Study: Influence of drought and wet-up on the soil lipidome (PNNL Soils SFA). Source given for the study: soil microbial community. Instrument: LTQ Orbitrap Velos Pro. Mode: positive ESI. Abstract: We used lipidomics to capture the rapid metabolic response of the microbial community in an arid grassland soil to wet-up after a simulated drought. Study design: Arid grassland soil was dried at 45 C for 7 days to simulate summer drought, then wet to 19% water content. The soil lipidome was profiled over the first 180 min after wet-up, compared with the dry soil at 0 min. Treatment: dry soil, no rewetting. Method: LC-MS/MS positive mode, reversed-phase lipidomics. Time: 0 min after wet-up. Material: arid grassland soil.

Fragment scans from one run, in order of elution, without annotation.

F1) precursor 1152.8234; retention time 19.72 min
strong (>30%): 167.853 201.123 333.263 492.451 561.457 643.384 646.552 840.103
medium (5-30%): 106.066 225.283 364.412 390.946 427.260 460.263 479.005 489.937 550.487 625.366 1018.123

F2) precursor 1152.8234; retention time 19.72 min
strong (>30%): 643.394 661.422
medium (5-30%): 592.379 625.336 1134.847
weak (<5%): 987.879

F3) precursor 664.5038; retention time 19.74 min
strong (>30%): 136.061 664.503
medium (5-30%): 137.065

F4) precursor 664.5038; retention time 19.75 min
strong (>30%): 135.966 136.969 646.604
medium (5-30%): 509.599 591.499 608.467 628.743 645.642
weak (<5%): 138.065 262.226 280.256 282.282 300.312 383.351 424.322 426.492 455.388 456.454 523.631 528.494 607.439 628.013

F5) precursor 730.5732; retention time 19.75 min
strong (>30%): 184.013 575.547 712.654
medium (5-30%): 589.545 711.673
weak (<5%): 168.064 694.703 713.705

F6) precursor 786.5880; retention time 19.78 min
strong (>30%): 184.027
medium (5-30%): 185.020 186.038 750.786 768.848

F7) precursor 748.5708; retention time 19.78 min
strong (>30%): 184.073
medium (5-30%): 185.076 186.077 498.378
weak (<5%): 486.378

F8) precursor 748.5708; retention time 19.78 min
strong (>30%): 183.996 184.999 498.389
medium (5-30%): 186.033 468.397 480.364 486.407 586.513 593.643 729.703 730.682
weak (<5%): 378.360 499.453 500.488 568.574 607.467 706.738 712.637

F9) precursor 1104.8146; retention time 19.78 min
strong (>30%): 1104.960
medium (5-30%): 1104.164

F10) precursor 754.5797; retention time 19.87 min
strong (>30%): 184.073
medium (5-30%): 722.662 736.683
weak (<5%): 104.106 326.340 704.643 718.666

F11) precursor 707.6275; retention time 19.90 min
strong (>30%): 366.305
medium (5-30%): 184.044 367.297 384.309 425.397 689.661
weak (<5%): 378.294 406.380 426.380 566.591 648.659

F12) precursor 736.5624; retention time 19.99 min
strong (>30%): 184.073 276.268 472.362 500.393
medium (5-30%): 185.077 236.149 259.241 280.263 294.278 368.387 369.392 376.320 454.351 482.383 510.501 526.496 538.496 556.507
weak (<5%): 144.101 186.077 346.308 558.524

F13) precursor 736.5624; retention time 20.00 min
strong (>30%): 454.385 472.374 482.405 500.425 538.543 556.531 574.525
medium (5-30%): 183.995 276.237 280.223 368.385 369.387 394.328 455.352 473.404 483.412 501.413 558.510 718.722
weak (<5%): 236.106 259.166 544.572

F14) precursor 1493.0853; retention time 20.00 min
strong (>30%): 1317.198 1318.219 1319.223

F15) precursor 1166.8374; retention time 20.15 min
strong (>30%): 643.474 661.450
medium (5-30%): 625.360 675.467 1148.842
weak (<5%): 592.342 657.453 983.861 1001.875

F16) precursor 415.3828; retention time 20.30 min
strong (>30%): 396.365 397.337
medium (5-30%): 97.077 109.055 242.195 256.170 284.203 298.213
weak (<5%): 98.104 220.100 241.133 243.229 255.169 270.243 274.220 285.194 288.179 299.242 302.214 312.296 316.322 344.375

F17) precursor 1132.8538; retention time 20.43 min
strong (>30%): 609.435 627.448
medium (5-30%): 558.402 591.530 1001.921 1114.911
weak (<5%): 478.271 983.770 1019.884

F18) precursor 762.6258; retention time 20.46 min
strong (>30%): 480.429 482.443 498.447 500.443
medium (5-30%): 184.031 499.444 501.441 720.738 744.726
weak (<5%): 185.039 236.198 481.491 483.470 591.619 607.589 719.802 743.711

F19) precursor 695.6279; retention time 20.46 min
strong (>30%): 366.346
medium (5-30%): 338.327 367.429 384.455 394.371 425.447 676.698 677.688
weak (<5%): 426.523 439.481 453.460 636.711 659.774

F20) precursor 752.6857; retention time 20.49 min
strong (>30%): 735.639
medium (5-30%): 425.394 495.449 717.712
weak (<5%): 752.683

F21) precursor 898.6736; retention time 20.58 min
strong (>30%): 336.160 354.162
medium (5-30%): 232.051 880.722
weak (<5%): 318.215 607.437 720.702

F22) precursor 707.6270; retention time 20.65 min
strong (>30%): 366.357
medium (5-30%): 184.065 352.364 367.353 425.433 552.618 648.684 688.735 689.725
weak (<5%): 384.387 411.469 426.454 551.673

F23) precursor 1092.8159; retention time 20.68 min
strong (>30%): 1092.815
medium (5-30%): 1091.818
weak (<5%): 1092.302 1092.389 1093.236

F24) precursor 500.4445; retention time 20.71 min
strong (>30%): 482.424
medium (5-30%): 163.099 191.098 231.163 273.134 455.416 464.433 483.501
weak (<5%): 149.164 177.109 205.151 217.189 233.202 236.171 255.239 262.164 263.215 369.408 435.424 447.407 465.509 472.418

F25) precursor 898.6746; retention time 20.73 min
strong (>30%): 336.143 354.140
medium (5-30%): 232.071 880.696
weak (<5%): 607.339

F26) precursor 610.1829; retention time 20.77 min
strong (>30%): 221.084 355.069
medium (5-30%): 147.065 149.045 239.094 266.999 281.050 285.009 299.061 400.984 415.036
weak (<5%): 326.965 344.976 418.994

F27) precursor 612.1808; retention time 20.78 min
strong (>30%): 221.084 355.069 356.070 357.067
medium (5-30%): 147.065 149.045 222.085 223.081 239.094 266.999 267.999 268.996 281.051 282.051 283.048 285.009 287.006 299.061 301.059 400.983 402.982 417.034

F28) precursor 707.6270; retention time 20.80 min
strong (>30%): 366.307
medium (5-30%): 184.013 367.276 425.411 552.567 689.717
weak (<5%): 338.332 384.379 426.499 566.563 648.717

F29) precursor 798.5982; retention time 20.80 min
strong (>30%): 183.981
medium (5-30%): 780.659

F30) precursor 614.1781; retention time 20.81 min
strong (>30%): 223.080 357.067 358.067 359.065
medium (5-30%): 147.065 149.044 221.084 222.084 266.998 268.995 281.050 282.051 283.048 284.047 287.006 301.058 355.069 356.070 402.982 403.982 404.979 419.032
